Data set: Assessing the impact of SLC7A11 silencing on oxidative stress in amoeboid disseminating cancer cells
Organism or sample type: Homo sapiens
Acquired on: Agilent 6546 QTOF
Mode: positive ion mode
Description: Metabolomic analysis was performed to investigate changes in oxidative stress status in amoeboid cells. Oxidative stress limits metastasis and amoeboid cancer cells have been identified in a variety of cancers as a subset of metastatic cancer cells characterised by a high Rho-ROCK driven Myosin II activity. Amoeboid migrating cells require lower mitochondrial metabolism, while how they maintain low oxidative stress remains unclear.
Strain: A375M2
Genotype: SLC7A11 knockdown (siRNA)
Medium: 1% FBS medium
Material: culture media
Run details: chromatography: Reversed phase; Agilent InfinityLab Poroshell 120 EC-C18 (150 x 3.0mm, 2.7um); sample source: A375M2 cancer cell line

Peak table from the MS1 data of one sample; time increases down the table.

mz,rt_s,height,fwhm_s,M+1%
1021.282,616,8.1e3,5,-
509.213,616,7.7e3,6,-
1407.580,616,7.7e3,4,75
845.321,616,7.3e3,5,49
1049.277,616,7.2e3,5,-
595.206,616,7.1e3,4,-
102.054,616,7.1e3,6,-
711.218,616,6.9e3,6,54
257.130,616,6.8e3,7,-
755.189,616,6.6e3,5,-
649.201,616,6.4e3,4,-
211.442,616,6.4e3,8,-
1043.262,616,6.1e3,5,-
785.207,616,6.1e3,5,-
211.497,616,5.9e3,5,-
184.095,616,5.8e3,6,-
925.131,616,5.7e3,5,-
211.673,616,5.6e3,12,-
325.121,617,2.3e4,7,29
170.108,617,1.6e4,9,-
509.004,617,1.5e4,9,18
249.089,617,8.5e3,8,-
100.074,617,7.5e3,11,-
363.080,618,7.1e3,8,-
684.966,618,7.0e3,9,-
384.150,618,6.1e3,4,-
503.189,619,1.6e4,5,28
390.100,619,1.1e4,7,27
322.172,619,6.7e3,5,-
328.126,620,3.0e4,8,21
223.092,620,1.1e4,7,-
267.118,620,1.1e4,5,-
713.413,620,9.8e3,5,-
673.334,620,7.7e3,3,-
158.058,620,7.3e3,7,-
147.111,620,6.3e3,4,-
652.406,620,6.2e3,5,-
269.110,620,6.1e3,6,-
372.868,620,6.0e3,34,-
390.878,621,3.6e4,32,-
300.131,621,3.6e4,7,-
102.925,621,2.7e4,24,-
130.085,621,1.9e4,7,13
158.080,621,1.5e4,7,-
298.868,621,1.3e4,9,-
340.175,621,7.8e3,6,-
627.313,621,7.7e3,6,-
491.293,621,7.3e3,7,-
239.965,621,7.3e3,25,-
282.891,621,5.6e3,9,-
176.969,622,3.9e4,23,-
428.825,622,1.9e4,24,-
180.928,622,1.7e4,23,17
534.117,622,1.7e4,6,39
242.031,622,1.2e4,9,-
453.339,622,1.2e4,5,-
450.806,622,1.1e4,21,-
456.823,622,8.4e3,22,-
226.054,622,7.9e3,7,-
374.901,622,7.6e3,73,-
109.942,622,6.9e3,19,-
140.949,622,6.8e3,27,-
304.884,622,6.4e3,8,-
741.379,622,6.3e3,5,-
180.061,623,3.1e4,12,-
116.940,623,2.3e4,25,-
198.939,623,1.4e4,27,-
258.879,623,9.3e3,9,-
136.930,623,7.0e3,23,-
318.224,623,6.9e3,8,-
126.935,624,1.1e4,18,-
386.188,624,1.1e4,10,-
117.930,624,9.1e3,17,-
218.887,624,8.3e3,24,-
323.157,625,1.3e4,8,-
881.337,625,7.7e3,7,63
528.197,625,6.6e3,12,-
870.339,626,7.4e3,9,61
878.327,626,7.4e3,8,84
859.355,626,6.5e3,6,74
362.188,627,3.5e4,4,36
701.387,627,3.1e4,5,34
295.112,627,1.6e4,6,-
246.932,627,7.5e3,25,-
126.127,627,5.5e3,9,-
345.139,628,1.6e4,6,-
260.183,628,1.5e4,5,-
548.143,628,7.2e3,13,43
311.070,628,6.5e3,4,-
309.128,628,6.2e3,17,-
237.002,629,6.5e3,16,-
470.183,630,1.9e4,5,-
210.042,630,1.8e4,10,-
440.171,630,1.1e4,6,-
366.959,631,3.8e4,12,12
242.915,631,1.3e4,18,-
434.841,631,1.2e4,23,-
215.021,631,8.4e3,13,-
340.878,631,6.9e3,14,-
505.137,631,6.9e3,6,-
122.080,631,6.6e3,13,-
625.146,632,2.0e4,8,26
479.120,632,1.5e4,8,22
125.026,632,1.3e4,12,-
252.863,632,1.2e4,20,-
619.130,632,1.1e4,9,36
534.968,632,1.0e4,11,-
233.081,632,9.4e3,9,-
305.082,632,9.1e3,9,-
777.189,632,8.6e3,7,46
350.982,632,7.8e3,12,-
687.011,632,6.6e3,11,-
394.958,632,5.7e3,10,-
327.076,633,1.4e4,8,-
169.016,633,1.3e4,11,-
467.086,633,1.3e4,8,32
540.984,633,1.3e4,10,18
194.064,633,9.3e3,10,-
141.021,633,7.1e3,12,-
457.125,633,6.6e3,8,-
389.046,633,6.1e3,12,-
382.925,634,2.6e4,15,15
157.016,634,2.4e4,10,-
388.941,634,2.1e4,13,12
745.412,634,1.7e4,6,43
384.201,634,1.1e4,6,54
294.977,634,1.0e4,9,-
693.027,634,7.7e3,8,-
771.172,634,7.2e3,8,-
267.154,634,6.3e3,7,-
279.000,634,6.1e3,8,-
123.011,634,6.0e3,11,-
272.183,636,1.1e4,5,-
238.043,637,2.1e4,6,-
232.026,637,1.5e4,8,-
384.070,637,7.5e3,7,-
504.175,637,7.3e3,5,-
820.228,637,6.3e3,4,-
384.150,638,1.2e4,5,-
407.988,638,1.1e4,7,-
823.620,638,1.0e4,5,-
1031.034,638,9.6e3,5,91
1029.521,638,8.6e3,8,-
362.168,638,8.1e3,5,-
1031.518,638,7.5e3,5,-
216.061,638,7.4e3,6,-
429.969,638,7.0e3,6,-
776.208,638,6.8e3,5,-
297.085,638,6.6e3,10,-
970.245,638,6.5e3,5,-
1036.265,638,6.5e3,4,94
686.515,638,6.5e3,4,86
322.113,638,5.9e3,4,-
816.429,639,3.8e4,6,-
1020.034,639,3.5e4,6,17
1019.784,639,3.4e4,6,87
816.630,639,2.9e4,6,-
815.827,639,2.4e4,6,71
1025.528,639,2.1e4,6,-
1020.535,639,1.9e4,7,-
314.168,639,1.8e4,8,-
1025.282,639,1.7e4,6,91
820.625,639,1.5e4,5,-
1019.534,639,1.4e4,7,-
820.420,639,1.4e4,5,-
438.202,639,1.4e4,4,-
1031.021,639,1.3e4,6,65
820.825,639,1.2e4,6,-
823.817,639,1.2e4,6,-
1026.029,639,1.2e4,6,-
1030.777,639,1.1e4,4,-
481.171,639,1.0e4,11,-
1025.025,639,9.3e3,6,-
824.020,639,8.6e3,4,-
701.486,639,8.5e3,4,-
823.830,639,8.3e3,6,-
798.821,639,8.2e3,4,-
970.009,639,8.0e3,6,-
821.022,639,7.4e3,5,-
821.030,639,7.2e3,5,-
1029.268,639,7.0e3,4,91
798.619,639,6.8e3,5,-
858.806,639,6.7e3,5,-
1042.011,639,6.1e3,4,78
824.227,639,6.0e3,8,-
970.260,639,6.0e3,4,-
260.183,640,2.0e4,5,-
406.214,640,1.3e4,5,-
789.438,640,1.1e4,5,-
820.428,640,9.2e3,6,-
293.144,640,7.1e3,6,-
998.024,640,5.9e3,5,-
230.046,641,2.5e4,13,18
841.038,641,1.6e4,4,34
841.437,641,1.5e4,6,-
416.083,641,1.4e4,7,-
336.150,641,1.3e4,9,29
390.156,641,1.3e4,5,-
295.111,641,1.2e4,5,-
841.639,641,1.2e4,4,-
